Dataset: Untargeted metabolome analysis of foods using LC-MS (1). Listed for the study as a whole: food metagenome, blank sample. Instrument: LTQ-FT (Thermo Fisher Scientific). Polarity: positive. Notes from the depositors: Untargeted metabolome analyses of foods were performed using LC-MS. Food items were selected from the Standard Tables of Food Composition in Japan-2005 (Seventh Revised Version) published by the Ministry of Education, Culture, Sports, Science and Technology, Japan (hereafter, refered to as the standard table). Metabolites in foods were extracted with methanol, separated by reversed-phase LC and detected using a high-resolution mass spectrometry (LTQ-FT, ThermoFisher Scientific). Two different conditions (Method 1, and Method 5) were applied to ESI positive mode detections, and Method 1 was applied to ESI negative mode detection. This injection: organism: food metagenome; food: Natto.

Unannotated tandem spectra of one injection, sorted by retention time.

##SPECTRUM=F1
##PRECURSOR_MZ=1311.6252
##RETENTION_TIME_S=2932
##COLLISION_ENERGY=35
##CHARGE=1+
#ProductMz | RA
475.208 | 0.304
498.418 | 0.332
750.358 | 0.268
845.662 | 0.287
851.451 | 0.511
863.726 | 0.303
884.316 | 0.366
961.125 | 0.518
984.058 | 0.287
997.637 | 0.323
1028.312 | 0.355
1050.122 | 0.625
1090.752 | 0.370
1140.684 | 1.000
1157.112 | 0.638
1160.902 | 0.357
1167.937 | 0.724
1174.764 | 0.623
1179.617 | 0.390
1196.413 | 0.882
1212.618 | 0.296
1294.549 | 0.525

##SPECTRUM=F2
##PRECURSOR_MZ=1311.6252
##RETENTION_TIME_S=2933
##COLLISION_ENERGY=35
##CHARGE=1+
#ProductMz | RA
501.460 | 0.533
511.478 | 0.417
614.522 | 0.550
851.958 | 0.424
908.225 | 0.406
994.719 | 0.554
1033.868 | 0.489
1066.748 | 0.578
1114.178 | 1.000
1127.630 | 0.775
1150.696 | 0.434
1178.843 | 0.502
1181.146 | 0.648
1181.812 | 0.618
1189.887 | 0.401
1196.485 | 0.640
1251.595 | 0.837
1268.723 | 0.523
1276.015 | 0.420
1280.812 | 0.411
1284.053 | 0.500
1294.179 | 0.964

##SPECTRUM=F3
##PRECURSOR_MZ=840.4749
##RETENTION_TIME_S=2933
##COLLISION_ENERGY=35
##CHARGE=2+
#ProductMz | RA
605.486 | 0.033
612.333 | 0.028
662.069 | 0.181
668.990 | 0.165
704.469 | 0.034
709.510 | 0.051
718.542 | 1.000
719.514 | 0.023
725.276 | 0.032
725.964 | 0.022
727.352 | 0.037
761.044 | 0.062
766.082 | 0.036
775.076 | 0.849
947.715 | 0.018
1110.552 | 0.028
1223.651 | 0.045
1224.765 | 0.017
1336.751 | 0.124
1337.744 | 0.051
1435.728 | 0.092
1436.853 | 0.040

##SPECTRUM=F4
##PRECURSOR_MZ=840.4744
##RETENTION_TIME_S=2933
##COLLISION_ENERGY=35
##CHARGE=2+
#ProductMz | RA
605.370 | 0.023
612.457 | 0.052
652.931 | 0.019
661.943 | 0.156
668.878 | 0.179
695.359 | 0.029
704.381 | 0.027
709.354 | 0.047
718.402 | 1.000
724.592 | 0.034
725.395 | 0.058
727.475 | 0.067
760.925 | 0.041
765.927 | 0.069
774.880 | 0.840
775.777 | 0.026
947.682 | 0.023
1110.646 | 0.062
1223.650 | 0.054
1322.691 | 0.031
1336.616 | 0.160
1435.837 | 0.120

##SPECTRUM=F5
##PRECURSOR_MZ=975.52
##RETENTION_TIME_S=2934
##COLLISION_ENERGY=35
#ProductMz | RA
427.408 | 0.619
463.529 | 0.688
521.367 | 0.423
660.571 | 0.411
678.742 | 0.358
729.582 | 0.654
730.594 | 0.619
762.662 | 0.430
793.482 | 0.937
819.726 | 0.935
829.059 | 0.495
873.088 | 0.583
878.653 | 0.352
883.668 | 0.580
890.016 | 0.355
912.568 | 0.352
916.571 | 0.393
924.742 | 0.660
950.891 | 0.455
956.289 | 0.780
957.417 | 0.926
961.196 | 1.000

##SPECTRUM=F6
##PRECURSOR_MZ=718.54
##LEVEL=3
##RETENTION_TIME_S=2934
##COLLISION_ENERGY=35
#ProductMz | RA
462.313 | 0.019
489.374 | 0.047
535.426 | 0.030
557.405 | 0.016
596.298 | 0.016
602.485 | 0.092
603.412 | 0.027
605.401 | 0.123
606.349 | 0.020
612.458 | 0.084
647.990 | 0.031
648.720 | 0.016
652.996 | 0.096
659.659 | 0.015
661.941 | 1.000
663.481 | 0.015
668.911 | 0.216
670.408 | 0.020
687.446 | 0.035
702.668 | 0.026
704.395 | 0.121
705.348 | 0.037

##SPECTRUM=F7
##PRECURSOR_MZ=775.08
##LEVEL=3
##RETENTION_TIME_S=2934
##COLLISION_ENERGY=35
#ProductMz | RA
461.307 | 0.023
489.301 | 0.038
602.293 | 0.044
606.166 | 0.025
612.514 | 0.040
653.082 | 0.082
661.868 | 0.342
664.979 | 0.024
668.787 | 0.180
695.959 | 0.035
704.562 | 0.039
709.498 | 0.117
715.393 | 0.102
716.586 | 0.054
718.374 | 1.000
719.063 | 0.109
721.394 | 0.140
722.418 | 0.053
725.482 | 0.204
726.490 | 0.020
752.395 | 0.038
761.063 | 0.105

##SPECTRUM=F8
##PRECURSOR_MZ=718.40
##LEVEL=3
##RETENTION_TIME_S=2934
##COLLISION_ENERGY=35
#ProductMz | RA
438.551 | 0.019
502.932 | 0.018
517.388 | 0.015
535.235 | 0.021
547.047 | 0.038
552.380 | 0.027
556.084 | 0.070
602.199 | 0.046
603.360 | 0.047
605.352 | 0.201
606.396 | 0.090
612.317 | 0.197
615.350 | 0.027
646.254 | 0.018
648.123 | 0.067
652.600 | 0.083
653.286 | 0.039
661.876 | 1.000
669.029 | 0.261
674.220 | 0.027
687.506 | 0.055
704.496 | 0.069

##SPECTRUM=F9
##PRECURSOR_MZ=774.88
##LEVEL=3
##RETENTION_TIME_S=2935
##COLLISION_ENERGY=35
#ProductMz | RA
390.137 | 0.034
462.647 | 0.046
463.281 | 0.029
488.978 | 0.024
596.423 | 0.053
602.500 | 0.038
605.355 | 0.056
661.910 | 0.156
668.870 | 0.195
704.774 | 0.022
709.566 | 0.096
715.438 | 0.076
718.505 | 1.000
719.331 | 0.030
720.154 | 0.035
721.542 | 0.142
723.148 | 0.019
725.451 | 0.202
733.281 | 0.020
744.056 | 0.058
752.030 | 0.089
761.095 | 0.091

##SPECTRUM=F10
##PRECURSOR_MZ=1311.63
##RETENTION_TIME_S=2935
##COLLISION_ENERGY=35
#ProductMz | RA
610.158 | 0.363
641.308 | 0.290
672.497 | 0.571
694.223 | 0.328
714.503 | 0.430
788.204 | 0.446
794.207 | 0.328
839.465 | 0.570
864.831 | 0.330
910.748 | 0.295
920.228 | 0.337
924.045 | 0.627
1106.480 | 0.314
1109.781 | 0.379
1130.227 | 0.524
1137.555 | 0.287
1174.449 | 0.330
1179.773 | 0.431
1221.752 | 0.427
1241.279 | 1.000
1292.813 | 0.804
1294.157 | 0.982

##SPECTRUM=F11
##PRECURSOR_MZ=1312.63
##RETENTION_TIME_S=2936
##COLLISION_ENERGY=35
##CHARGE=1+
#ProductMz | RA
440.515 | 0.460
713.693 | 0.301
754.392 | 0.324
781.500 | 0.321
993.250 | 1.000
1004.010 | 0.640
1006.478 | 0.312
1012.872 | 0.326
1060.341 | 0.557
1069.556 | 0.466
1083.589 | 0.394
1085.893 | 0.392
1093.888 | 0.475
1109.721 | 0.375
1136.814 | 0.505
1180.513 | 0.661
1197.815 | 0.624
1206.728 | 0.573
1210.860 | 0.482
1216.622 | 0.292
1237.287 | 0.540
1285.031 | 0.367

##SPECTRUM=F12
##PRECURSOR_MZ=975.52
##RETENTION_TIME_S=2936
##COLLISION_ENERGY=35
#ProductMz | RA
490.902 | 0.283
555.521 | 0.287
608.511 | 0.255
615.361 | 0.605
633.129 | 1.000
655.732 | 0.242
676.716 | 0.303
697.358 | 0.385
712.168 | 0.342
791.412 | 0.258
795.784 | 0.299
799.412 | 0.291
855.179 | 0.272
862.103 | 0.306
878.878 | 0.428
881.551 | 0.618
902.965 | 0.244
928.145 | 0.514
931.616 | 0.334
944.844 | 0.268
950.104 | 0.379
957.425 | 0.360

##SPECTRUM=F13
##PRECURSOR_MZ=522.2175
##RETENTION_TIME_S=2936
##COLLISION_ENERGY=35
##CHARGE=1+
#ProductMz | RA
214.181 | 0.043
336.206 | 0.015
345.174 | 0.130
356.241 | 0.070
373.090 | 1.000
376.304 | 0.011
388.213 | 0.038
390.070 | 0.022
504.430 | 0.029
505.232 | 0.139

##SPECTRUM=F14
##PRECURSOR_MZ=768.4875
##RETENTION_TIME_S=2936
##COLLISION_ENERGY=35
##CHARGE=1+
#ProductMz | RA
267.133 | 0.013
328.131 | 0.043
381.193 | 0.013
396.395 | 0.013
399.286 | 0.011
409.163 | 0.015
423.158 | 0.014
425.096 | 0.023
427.222 | 0.096
441.318 | 0.032
493.354 | 0.016
494.343 | 0.034
495.234 | 0.043
512.274 | 0.076
522.315 | 0.133
540.274 | 0.712
554.396 | 0.032
607.537 | 0.025
608.407 | 0.072
625.481 | 0.146
635.385 | 0.123
653.418 | 1.000

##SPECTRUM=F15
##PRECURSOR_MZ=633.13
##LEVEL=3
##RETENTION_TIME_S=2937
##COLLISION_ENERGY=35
#ProductMz | RA
536.473 | 0.235
556.879 | 1.000
583.616 | 0.303
604.632 | 0.301

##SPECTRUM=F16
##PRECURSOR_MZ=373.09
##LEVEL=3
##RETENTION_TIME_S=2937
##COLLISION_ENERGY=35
#ProductMz | RA
159.085 | 0.096
169.993 | 0.013
214.152 | 0.191
228.246 | 0.013
242.160 | 0.010
328.239 | 0.028
345.195 | 0.549
356.185 | 1.000

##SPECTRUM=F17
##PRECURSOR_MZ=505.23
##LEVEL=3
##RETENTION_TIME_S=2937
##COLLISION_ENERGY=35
#ProductMz | RA
150.122 | 0.022
159.222 | 0.022
211.031 | 0.021
213.194 | 0.094
235.051 | 0.260
239.184 | 0.040
285.342 | 0.036
287.370 | 0.113
318.236 | 0.036
336.357 | 0.021
339.156 | 0.035
342.327 | 0.052
346.201 | 0.086
356.168 | 0.344
360.482 | 0.024
374.143 | 0.283
376.226 | 0.168
388.140 | 0.710
412.193 | 1.000
459.250 | 0.122
477.359 | 0.081
488.236 | 0.107

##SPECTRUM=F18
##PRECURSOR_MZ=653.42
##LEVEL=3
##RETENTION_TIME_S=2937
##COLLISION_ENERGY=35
#ProductMz | RA
298.416 | 0.043
381.396 | 0.094
395.345 | 0.045
396.632 | 0.028
409.183 | 0.097
423.509 | 0.073
425.309 | 0.036
427.455 | 0.088
441.481 | 0.033
455.270 | 0.097
494.531 | 0.116
495.231 | 0.081
512.430 | 0.043
522.241 | 0.468
536.332 | 0.048
540.239 | 1.000
554.423 | 0.032
607.544 | 0.156
608.462 | 0.083
625.476 | 0.284
635.384 | 0.504
636.520 | 0.038

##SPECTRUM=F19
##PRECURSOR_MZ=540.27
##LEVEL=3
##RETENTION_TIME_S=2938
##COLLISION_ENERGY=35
#ProductMz | RA
229.018 | 0.030
296.020 | 0.046
297.132 | 0.028
312.345 | 0.130
328.073 | 0.084
330.487 | 0.055
342.072 | 0.201
380.266 | 0.042
381.219 | 0.108
396.244 | 0.143
399.307 | 0.097
409.249 | 0.094
423.234 | 0.057
425.155 | 0.056
427.142 | 0.619
439.997 | 0.036
441.373 | 0.123
477.044 | 0.032
493.998 | 0.145
495.255 | 0.055
512.370 | 1.000
522.254 | 0.477

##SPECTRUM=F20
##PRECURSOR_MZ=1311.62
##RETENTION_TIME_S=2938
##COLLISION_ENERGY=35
#ProductMz | RA
445.231 | 0.424
468.982 | 0.338
611.475 | 0.222
659.617 | 0.228
706.143 | 0.640
849.396 | 0.114
876.991 | 0.471
904.466 | 0.097
1111.332 | 0.226
1123.477 | 0.328
1124.566 | 0.220
1179.486 | 0.125
1196.805 | 0.149
1208.985 | 0.136
1227.393 | 0.091
1267.783 | 0.583
1270.457 | 0.141
1275.447 | 0.158
1283.737 | 0.117
1288.180 | 1.000
1289.474 | 0.183
1293.661 | 0.097

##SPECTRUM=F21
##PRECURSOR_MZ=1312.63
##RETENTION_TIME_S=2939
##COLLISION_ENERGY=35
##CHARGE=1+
#ProductMz | RA
455.407 | 0.466
578.208 | 0.446
729.187 | 0.346
859.755 | 0.388
996.693 | 0.372
1016.313 | 0.357
1033.679 | 0.876
1096.130 | 0.330
1105.910 | 0.354
1143.219 | 0.402
1165.648 | 0.522
1182.037 | 0.778
1196.621 | 0.477
1203.169 | 0.376
1215.499 | 0.343
1228.947 | 0.637
1250.435 | 0.385
1259.041 | 0.355
1262.387 | 0.389
1268.536 | 1.000
1287.213 | 0.360
1295.561 | 0.604

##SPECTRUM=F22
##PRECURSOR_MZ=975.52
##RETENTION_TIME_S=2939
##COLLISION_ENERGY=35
#ProductMz | RA
275.184 | 0.179
303.024 | 0.273
457.246 | 0.171
582.551 | 0.272
598.452 | 0.359
615.165 | 1.000
717.649 | 0.180
757.645 | 0.262
785.577 | 0.175
793.589 | 0.213
810.281 | 0.312
813.244 | 0.500
817.900 | 0.231
840.912 | 0.290
860.676 | 0.333
862.911 | 0.833
893.629 | 0.255
938.501 | 0.175
953.600 | 0.416
954.992 | 0.475
956.803 | 0.342
957.652 | 0.417

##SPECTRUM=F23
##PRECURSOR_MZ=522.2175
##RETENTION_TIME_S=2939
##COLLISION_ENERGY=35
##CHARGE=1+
#ProductMz | RA
214.045 | 0.043
336.207 | 0.015
345.200 | 0.117
356.120 | 0.078
373.134 | 1.000
376.225 | 0.012
388.161 | 0.042
390.210 | 0.015
504.224 | 0.031
505.293 | 0.142

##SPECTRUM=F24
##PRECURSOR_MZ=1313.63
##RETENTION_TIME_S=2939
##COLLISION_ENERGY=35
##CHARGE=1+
#ProductMz | RA
846.708 | 0.299
851.196 | 0.334
891.729 | 0.322
903.068 | 0.390
969.681 | 0.364
1033.983 | 0.318
1035.119 | 0.429
1051.545 | 0.408
1124.960 | 0.341
1160.860 | 0.408
1179.740 | 0.337
1194.235 | 0.685
1206.669 | 0.655
1255.189 | 0.300
1258.947 | 0.351
1268.905 | 0.502
1272.444 | 0.741
1277.325 | 0.331
1278.749 | 0.318
1291.349 | 0.323
1294.411 | 0.674
1295.609 | 1.000

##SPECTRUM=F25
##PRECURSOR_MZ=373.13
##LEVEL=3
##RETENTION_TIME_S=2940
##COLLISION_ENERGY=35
#ProductMz | RA
159.065 | 0.086
214.046 | 0.157
242.094 | 0.012
244.112 | 0.015
328.242 | 0.027
345.171 | 0.614
356.141 | 1.000

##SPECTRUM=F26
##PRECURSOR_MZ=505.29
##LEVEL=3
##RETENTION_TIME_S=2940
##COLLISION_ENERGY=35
#ProductMz | RA
213.016 | 0.179
235.175 | 0.177
285.195 | 0.074
287.174 | 0.233
297.351 | 0.047
318.448 | 0.056
319.241 | 0.131
328.205 | 0.067
336.174 | 0.142
342.312 | 0.045
346.164 | 0.120
356.162 | 0.671
374.266 | 0.277
376.218 | 0.501
388.198 | 0.983
411.684 | 0.186
412.327 | 1.000
459.245 | 0.159
460.346 | 0.090
477.286 | 0.061
487.372 | 0.171
488.236 | 0.056

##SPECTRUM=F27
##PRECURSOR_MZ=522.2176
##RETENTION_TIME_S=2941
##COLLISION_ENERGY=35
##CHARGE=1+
#ProductMz | RA
214.123 | 0.048
336.246 | 0.015
345.231 | 0.113
356.150 | 0.075
373.117 | 1.000
376.180 | 0.016
388.077 | 0.039
390.158 | 0.015
504.399 | 0.037
505.208 | 0.133

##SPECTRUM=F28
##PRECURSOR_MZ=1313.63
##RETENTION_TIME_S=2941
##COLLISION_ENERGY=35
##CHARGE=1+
#ProductMz | RA
632.616 | 0.347
654.534 | 0.395
790.382 | 0.534
926.653 | 0.427
953.456 | 0.343
968.865 | 0.540
983.944 | 0.350
987.361 | 0.542
1034.875 | 0.353
1068.838 | 0.318
1094.475 | 0.371
1112.882 | 0.338
1148.507 | 0.405
1204.013 | 0.365
1240.180 | 0.408
1247.369 | 0.650
1249.951 | 0.527
1269.293 | 1.000
1291.955 | 0.424
1294.438 | 0.570
1295.793 | 0.749
1296.886 | 0.673

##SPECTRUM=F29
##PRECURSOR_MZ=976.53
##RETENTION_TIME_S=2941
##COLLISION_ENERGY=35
#ProductMz | RA
421.392 | 0.186
439.345 | 0.362
457.331 | 0.598
579.288 | 0.054
597.371 | 0.201
615.302 | 1.000
632.617 | 0.059
633.248 | 0.389
651.130 | 0.083
697.805 | 0.055
813.201 | 0.297
829.263 | 0.075
844.559 | 0.051
845.789 | 0.065
853.849 | 0.066
862.442 | 0.051
863.463 | 0.078
881.676 | 0.096
909.995 | 0.055
917.540 | 0.055
940.335 | 0.065
958.366 | 0.077

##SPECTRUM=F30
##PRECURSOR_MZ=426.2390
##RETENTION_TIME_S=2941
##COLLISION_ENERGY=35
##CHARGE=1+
#ProductMz | RA
233.086 | 0.129
261.146 | 0.657
267.223 | 0.159
279.130 | 0.015
295.046 | 1.000
408.039 | 0.050

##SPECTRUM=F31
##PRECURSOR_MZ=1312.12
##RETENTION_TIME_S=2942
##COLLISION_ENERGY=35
#ProductMz | RA
436.344 | 0.357
661.137 | 0.388
704.291 | 0.395
784.563 | 0.333
915.448 | 0.316
1009.540 | 0.498
1029.568 | 0.352
1089.591 | 0.727
1113.992 | 0.343
1115.804 | 0.484
1173.391 | 0.349
1180.920 | 0.332
1193.108 | 0.552
1218.915 | 0.400
1224.448 | 0.812
1267.479 | 0.559
1279.634 | 0.338
1281.301 | 1.000
1286.443 | 0.380
1291.653 | 0.331
1293.453 | 0.380
1294.506 | 0.490

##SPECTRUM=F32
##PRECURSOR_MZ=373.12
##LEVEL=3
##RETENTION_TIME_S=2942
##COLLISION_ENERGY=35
#ProductMz | RA
132.045 | 0.010
159.013 | 0.090
214.126 | 0.131
241.989 | 0.012
244.125 | 0.013
328.155 | 0.031
345.210 | 0.525
356.182 | 1.000

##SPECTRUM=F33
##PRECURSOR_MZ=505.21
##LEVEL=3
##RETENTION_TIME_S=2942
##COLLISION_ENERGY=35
#ProductMz | RA
213.072 | 0.067
235.129 | 0.108
238.950 | 0.068
287.317 | 0.056
318.329 | 0.033
319.170 | 0.049
328.067 | 0.162
336.250 | 0.088
342.119 | 0.033
356.065 | 0.478
364.299 | 0.034
366.210 | 0.050
374.251 | 0.234
375.396 | 0.077
376.332 | 0.332
388.288 | 0.566
411.593 | 0.044
412.203 | 1.000
459.335 | 0.111
460.414 | 0.029
477.137 | 0.134
488.219 | 0.048

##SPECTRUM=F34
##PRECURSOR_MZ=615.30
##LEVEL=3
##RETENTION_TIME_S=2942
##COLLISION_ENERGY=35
#ProductMz | RA
530.399 | 1.000

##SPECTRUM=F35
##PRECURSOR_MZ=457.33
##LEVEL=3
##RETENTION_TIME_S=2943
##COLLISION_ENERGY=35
#ProductMz | RA
171.062 | 1.000
175.229 | 0.283
421.305 | 0.369

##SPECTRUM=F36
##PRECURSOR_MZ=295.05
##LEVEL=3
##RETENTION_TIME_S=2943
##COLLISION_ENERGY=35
#ProductMz | RA
267.084 | 1.000

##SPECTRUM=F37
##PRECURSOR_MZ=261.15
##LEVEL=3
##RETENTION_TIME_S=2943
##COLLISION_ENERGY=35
#ProductMz | RA
119.957 | 0.010
233.170 | 1.000

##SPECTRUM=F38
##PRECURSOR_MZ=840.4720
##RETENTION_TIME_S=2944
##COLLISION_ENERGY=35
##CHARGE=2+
#ProductMz | RA
612.678 | 0.029
661.885 | 0.133
662.520 | 0.106
669.052 | 0.170
704.674 | 0.050
709.732 | 0.059
718.646 | 1.000
719.493 | 0.131
725.609 | 0.081
727.527 | 0.095
760.958 | 0.053
761.631 | 0.052
766.036 | 0.045
775.128 | 0.790
775.985 | 0.097
817.629 | 0.031
1223.691 | 0.025
1224.797 | 0.033
1336.682 | 0.082
1337.717 | 0.102
1435.765 | 0.077
1436.788 | 0.075

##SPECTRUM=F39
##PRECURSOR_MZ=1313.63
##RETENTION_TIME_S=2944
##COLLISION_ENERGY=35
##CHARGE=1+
#ProductMz | RA
444.361 | 0.536
698.558 | 0.367
817.744 | 0.389
828.380 | 0.360
922.309 | 0.432
956.419 | 0.385
984.605 | 0.343
987.257 | 0.539
1015.937 | 0.341
1017.745 | 0.322
1037.953 | 0.373
1047.198 | 0.326
1052.384 | 0.373
1076.804 | 0.447
1148.823 | 0.761
1199.774 | 0.425
1242.379 | 1.000
1255.824 | 0.526
1264.275 | 0.533
1277.417 | 0.396
1294.751 | 0.418
1295.570 | 0.426

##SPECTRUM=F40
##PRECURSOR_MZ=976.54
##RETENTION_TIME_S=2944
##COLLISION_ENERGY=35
#ProductMz | RA
421.381 | 0.210
438.850 | 0.130
439.469 | 0.389
457.311 | 0.903
597.356 | 0.242
615.298 | 1.000
632.522 | 0.138
633.194 | 0.262
794.843 | 0.127
813.191 | 0.369
844.438 | 0.254
845.398 | 0.156
862.812 | 0.623
863.537 | 0.238
881.889 | 0.368
883.821 | 0.169
894.359 | 0.188
900.371 | 0.157
904.308 | 0.130
917.282 | 0.371
957.529 | 0.302
958.466 | 0.473

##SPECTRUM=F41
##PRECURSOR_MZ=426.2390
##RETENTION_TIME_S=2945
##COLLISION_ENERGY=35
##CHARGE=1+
#ProductMz | RA
233.064 | 0.121
261.123 | 0.562
267.168 | 0.151
279.173 | 0.011
295.110 | 1.000
381.426 | 0.010
408.087 | 0.046

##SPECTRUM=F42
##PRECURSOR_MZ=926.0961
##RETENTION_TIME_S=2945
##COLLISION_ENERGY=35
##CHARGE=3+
#ProductMz | RA
468.374 | 0.031
496.252 | 0.039
761.107 | 0.032
812.200 | 0.047
869.511 | 0.032
870.163 | 0.032
984.944 | 0.038
1092.900 | 0.046
1132.455 | 0.039
1141.367 | 1.000
1222.891 | 0.243
1258.001 | 0.200
1279.866 | 0.301
1379.858 | 0.047
1797.320 | 0.041
1824.319 | 0.036
1852.765 | 0.049
1936.791 | 0.055
1942.803 | 0.033
1978.888 | 0.217
1981.256 | 0.056
1996.141 | 0.034

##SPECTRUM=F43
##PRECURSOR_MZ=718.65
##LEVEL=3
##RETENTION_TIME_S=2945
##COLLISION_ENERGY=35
#ProductMz | RA
489.226 | 0.024
535.500 | 0.027
596.234 | 0.019
596.863 | 0.032
602.310 | 0.062
603.950 | 0.051
605.315 | 0.092
606.017 | 0.059
612.552 | 0.101
639.504 | 0.033
644.055 | 0.021
646.513 | 0.024
647.959 | 0.075
653.212 | 0.120
655.518 | 0.040
660.128 | 0.078
662.000 | 1.000
668.706 | 0.094
669.347 | 0.120
687.433 | 0.026
695.783 | 0.042
704.594 | 0.146

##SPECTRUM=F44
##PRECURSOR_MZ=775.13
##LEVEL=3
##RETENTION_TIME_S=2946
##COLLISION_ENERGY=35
#ProductMz | RA
603.805 | 0.029
606.542 | 0.024
612.431 | 0.055
638.826 | 0.021
652.811 | 0.054
660.376 | 0.040
661.744 | 0.152
662.504 | 0.040
669.072 | 0.087
670.365 | 0.022
704.498 | 0.059
710.005 | 0.102
711.596 | 0.032
715.539 | 0.046
716.650 | 0.065
718.496 | 1.000
720.653 | 0.029
721.549 | 0.020
725.401 | 0.094
752.269 | 0.051
756.991 | 0.020
761.055 | 0.087

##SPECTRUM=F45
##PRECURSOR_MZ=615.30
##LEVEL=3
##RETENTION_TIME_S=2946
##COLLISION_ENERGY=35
#ProductMz | RA
187.091 | 0.093
221.258 | 0.204
223.153 | 0.032
245.478 | 0.115
247.060 | 0.072
299.046 | 0.063
302.616 | 0.036
351.099 | 0.070
371.941 | 0.084
403.656 | 0.058
421.221 | 0.132
438.868 | 0.077
439.589 | 0.272
457.227 | 0.106
461.300 | 0.058
499.471 | 0.058
511.451 | 0.036
543.200 | 0.041
549.030 | 0.059
579.646 | 0.326
588.054 | 0.054
597.479 | 1.000

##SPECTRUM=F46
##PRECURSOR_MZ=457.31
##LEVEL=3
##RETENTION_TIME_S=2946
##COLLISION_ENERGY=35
#ProductMz | RA
303.747 | 1.000

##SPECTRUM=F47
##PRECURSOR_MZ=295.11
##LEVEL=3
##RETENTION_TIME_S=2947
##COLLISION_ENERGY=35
#ProductMz | RA
267.184 | 1.000

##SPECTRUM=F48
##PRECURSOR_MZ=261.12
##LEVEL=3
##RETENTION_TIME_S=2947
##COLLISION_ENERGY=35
#ProductMz | RA
233.089 | 1.000

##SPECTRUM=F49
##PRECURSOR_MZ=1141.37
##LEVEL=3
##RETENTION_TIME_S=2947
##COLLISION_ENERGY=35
#ProductMz | RA
445.561 | 0.132
529.216 | 0.129
542.044 | 0.120
544.287 | 0.128
641.179 | 0.145
659.284 | 1.000
660.424 | 0.390
815.414 | 0.200
836.692 | 0.192
936.704 | 0.260
942.525 | 0.231
1000.985 | 0.200
1010.131 | 0.891
1010.830 | 0.169
1057.613 | 0.259
1058.549 | 0.429
1059.359 | 0.186
1077.610 | 0.927
1078.473 | 0.118
1092.820 | 0.163
1123.040 | 0.250
1132.081 | 0.260

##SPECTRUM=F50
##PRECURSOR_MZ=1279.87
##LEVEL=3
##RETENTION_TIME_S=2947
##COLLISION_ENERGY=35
#ProductMz | RA
410.557 | 0.243
479.045 | 0.174
572.269 | 0.266
659.361 | 0.617
690.259 | 0.201
707.244 | 0.167
758.110 | 0.580
786.142 | 0.303
936.560 | 0.351
961.405 | 0.237
978.094 | 0.241
992.650 | 0.364
1048.843 | 0.191
1123.083 | 0.227
1141.206 | 0.513
1141.934 | 0.159
1149.120 | 0.443
1197.703 | 0.300
1204.825 | 1.000
1205.845 | 0.244
1213.736 | 0.283
1224.423 | 0.248

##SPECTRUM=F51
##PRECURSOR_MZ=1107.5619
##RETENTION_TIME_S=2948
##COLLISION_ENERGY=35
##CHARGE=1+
#ProductMz | RA
760.688 | 0.145
827.438 | 0.300
845.487 | 0.412
855.569 | 0.162
873.549 | 0.271
890.066 | 0.147
895.577 | 0.194
903.284 | 0.188
942.560 | 0.157
958.501 | 0.281
960.465 | 0.285
975.411 | 0.250
976.573 | 0.380
993.834 | 0.192
1008.519 | 0.158
1032.370 | 0.161
1063.726 | 0.185
1070.576 | 0.174
1071.600 | 0.337
1078.270 | 0.382
1088.526 | 0.311
1089.485 | 1.000

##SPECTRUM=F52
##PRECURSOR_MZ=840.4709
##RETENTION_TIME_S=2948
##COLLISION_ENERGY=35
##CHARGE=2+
#ProductMz | RA
612.478 | 0.060
662.122 | 0.390
662.960 | 0.086
668.916 | 0.145
669.567 | 0.128
710.062 | 0.090
718.383 | 1.000
719.068 | 0.966
725.393 | 0.069
727.350 | 0.108
728.141 | 0.120
760.780 | 0.062
761.507 | 0.109
766.855 | 0.062
774.887 | 0.800
775.604 | 0.864
1224.605 | 0.059
1336.660 | 0.120
1337.669 | 0.162
1338.672 | 0.057
1435.718 | 0.109
1436.765 | 0.144

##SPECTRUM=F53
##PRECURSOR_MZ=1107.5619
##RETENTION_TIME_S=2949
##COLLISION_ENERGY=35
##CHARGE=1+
#ProductMz | RA
452.100 | 0.423
474.087 | 0.319
534.393 | 0.347
871.610 | 0.247
926.466 | 0.378
932.750 | 0.625
949.832 | 0.293
951.496 | 0.298
953.410 | 0.387
975.603 | 0.337
976.925 | 0.461
977.537 | 0.330
989.485 | 0.272
1006.974 | 0.266
1014.832 | 0.349
1019.414 | 0.400
1020.156 | 0.448
1026.382 | 0.504
1057.452 | 0.372
1080.419 | 0.247
1086.394 | 0.284
1090.353 | 1.000

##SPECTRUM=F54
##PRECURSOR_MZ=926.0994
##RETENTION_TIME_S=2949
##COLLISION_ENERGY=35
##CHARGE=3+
#ProductMz | RA
853.803 | 0.056
869.739 | 0.056
1092.749 | 0.051
1141.381 | 1.000
1142.260 | 0.053
1222.822 | 0.238
1257.813 | 0.198
1279.926 | 0.290
1379.755 | 0.050
1840.217 | 0.083
1900.791 | 0.154
1918.539 | 0.045
1932.862 | 0.051
1941.528 | 0.155
1947.753 | 0.079
1950.879 | 0.051
1951.790 | 0.102
1957.103 | 0.073
1967.534 | 0.153
1975.246 | 0.214
1993.424 | 0.336
1995.691 | 0.126

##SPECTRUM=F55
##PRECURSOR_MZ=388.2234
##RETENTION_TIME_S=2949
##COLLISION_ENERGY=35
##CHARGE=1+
#ProductMz | RA
211.180 | 0.015
229.201 | 0.154
257.144 | 0.128
273.200 | 0.015
301.146 | 1.000
327.159 | 0.020
344.183 | 0.060
370.260 | 0.104

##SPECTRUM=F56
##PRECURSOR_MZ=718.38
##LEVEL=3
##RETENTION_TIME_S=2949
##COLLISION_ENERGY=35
#ProductMz | RA
505.029 | 0.020
552.211 | 0.026
596.828 | 0.027
602.372 | 0.022
603.303 | 0.025
604.227 | 0.082
605.433 | 0.141
606.391 | 0.062
612.501 | 0.144
625.490 | 0.042
647.962 | 0.069
653.141 | 0.183
655.101 | 0.024
660.077 | 0.049
661.935 | 1.000
669.035 | 0.126
671.487 | 0.034
687.383 | 0.030
691.251 | 0.022
695.920 | 0.110
702.860 | 0.030
704.439 | 0.164

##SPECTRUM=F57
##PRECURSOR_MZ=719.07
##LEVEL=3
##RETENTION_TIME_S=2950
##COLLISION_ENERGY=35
#ProductMz | RA
535.797 | 0.013
547.260 | 0.026
596.203 | 0.025
602.077 | 0.035
603.927 | 0.029
605.368 | 0.129
606.215 | 0.080
612.093 | 0.030
612.976 | 0.062
644.017 | 0.013
645.102 | 0.017
647.501 | 0.023
648.406 | 0.049
653.299 | 0.167
659.979 | 0.024
662.076 | 1.000
663.392 | 0.013
669.233 | 0.222
695.823 | 0.052
700.778 | 0.039
704.668 | 0.298
705.794 | 0.021

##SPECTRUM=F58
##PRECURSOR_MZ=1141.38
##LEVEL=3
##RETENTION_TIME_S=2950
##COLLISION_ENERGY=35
#ProductMz | RA
516.393 | 0.145
544.493 | 0.133
631.639 | 0.100
641.327 | 0.140
658.690 | 0.155
659.371 | 0.584
861.115 | 0.102
883.917 | 0.267
909.059 | 0.119
927.575 | 0.149
933.534 | 0.152
936.721 | 0.115
974.728 | 0.133
1001.334 | 1.000
1010.266 | 0.843
1057.621 | 0.146
1059.551 | 0.201
1074.664 | 0.120
1077.656 | 0.188
1078.457 | 0.185
1123.179 | 0.229
1123.913 | 0.128

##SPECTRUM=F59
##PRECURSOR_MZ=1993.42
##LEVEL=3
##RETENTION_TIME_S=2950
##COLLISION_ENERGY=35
#ProductMz | RA
1776.651 | 0.045
1778.109 | 0.083
1832.229 | 0.044
1839.452 | 0.337
1853.104 | 0.093
1865.270 | 0.065
1872.121 | 0.075
1881.773 | 0.177
1901.929 | 0.081
1912.164 | 0.114
1934.750 | 0.174
1938.085 | 0.271
1941.505 | 0.055
1944.337 | 0.166
1947.393 | 0.435
1960.497 | 1.000
1971.802 | 0.732
1972.788 | 0.134
1979.847 | 0.345
1981.732 | 0.096
1987.874 | 0.047
1989.327 | 0.053

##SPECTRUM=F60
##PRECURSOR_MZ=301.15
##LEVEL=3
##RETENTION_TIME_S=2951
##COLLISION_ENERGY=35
#ProductMz | RA
130.064 | 0.342
131.879 | 0.025
142.357 | 0.011
143.962 | 0.637
160.013 | 0.046
168.021 | 0.012
169.976 | 0.439
172.055 | 0.021
185.173 | 0.015
186.184 | 0.022
187.166 | 0.024
187.914 | 0.064
198.179 | 0.021
205.029 | 0.032
217.122 | 0.208
228.138 | 0.086
247.038 | 0.012
254.560 | 0.039
255.188 | 0.288
259.051 | 0.123
273.134 | 1.000
283.049 | 0.116

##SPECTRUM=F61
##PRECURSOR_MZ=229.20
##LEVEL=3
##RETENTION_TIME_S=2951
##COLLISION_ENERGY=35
#ProductMz | RA
97.926 | 0.017
158.017 | 0.069
170.183 | 0.015
172.016 | 0.031
185.104 | 0.025
196.323 | 0.014
200.053 | 0.018
211.137 | 1.000

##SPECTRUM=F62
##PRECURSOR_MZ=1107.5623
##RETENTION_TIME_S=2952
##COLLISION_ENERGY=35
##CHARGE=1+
#ProductMz | RA
326.105 | 0.403
453.877 | 0.426
464.426 | 0.683
489.561 | 0.203
537.641 | 0.201
675.411 | 0.306
678.428 | 0.334
734.201 | 1.000
751.513 | 0.163
803.279 | 0.158
807.980 | 0.229
817.436 | 0.205
861.237 | 0.322
880.525 | 0.289
973.535 | 0.357
986.356 | 0.130
1020.973 | 0.545
1051.885 | 0.554
1071.462 | 0.130
1088.856 | 0.414
1089.929 | 0.526
1091.058 | 0.470

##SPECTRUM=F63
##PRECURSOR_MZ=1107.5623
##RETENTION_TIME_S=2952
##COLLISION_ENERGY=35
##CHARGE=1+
#ProductMz | RA
439.356 | 0.544
573.593 | 0.295
602.076 | 0.295
615.469 | 0.299
663.045 | 0.287
689.493 | 0.427
724.521 | 0.291
796.112 | 0.340
846.532 | 0.587
873.436 | 0.475
995.820 | 0.383
1024.958 | 0.355
1049.929 | 0.647
1054.028 | 0.342
1064.576 | 0.510
1065.913 | 0.338
1067.510 | 0.455
1068.899 | 0.377
1074.891 | 0.385
1086.761 | 0.399
1090.596 | 1.000
1094.417 | 0.533
